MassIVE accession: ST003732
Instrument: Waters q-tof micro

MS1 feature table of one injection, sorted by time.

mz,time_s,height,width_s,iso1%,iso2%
255.084,65,2.0e3,3,13,-
476.373,67,1.9e3,3,46,-
284.332,67,1.9e3,3,-,-
644.501,68,1.4e3,3,-,-
228.232,69,4.8e3,2,11,-
280.096,69,1.4e3,4,-,-
427.361,70,7.0e3,3,15,-
600.464,70,1.9e3,3,-,-
518.321,71,1.5e3,3,22,-
104.107,71,1.8e3,5,-,-
402.357,72,4.5e3,2,28,-
512.416,72,2.4e3,2,-,-
352.321,72,1.7e3,3,-,-
434.338,73,2.1e3,4,-,-
468.387,73,1.4e3,3,-,-
681.343,73,7.8e3,5,-,-
710.395,74,5.2e3,4,-,-
452.373,74,1.5e3,6,-,-
256.300,74,3.8e3,3,25,-
242.284,74,1.4e3,3,-,-
407.336,75,1.7e3,3,22,-
363.312,77,2.5e3,3,17,-
480.346,78,7.8e3,3,-,-
639.304,78,1.5e3,2,-,-
319.283,79,1.4e3,2,24,-
506.361,79,1.6e3,6,35,-
338.342,80,1.8e3,12,-,-
482.361,81,1.1e4,3,27,-
570.457,82,1.4e3,3,-,-
330.338,82,7.1e3,2,23,-
438.294,82,1.4e3,3,28,-
195.122,82,1.5e3,5,-,-
526.432,83,1.5e3,5,29,-
621.311,83,3.6e3,3,42,-
104.107,83,3.7e3,5,-,-
602.377,84,1.1e4,5,41,-
1148.305,85,4.1e3,2,30,-
866.600,85,3.1e3,3,131,-
1163.783,85,3.1e3,3,65,-
587.428,85,3.1e3,2,-,-
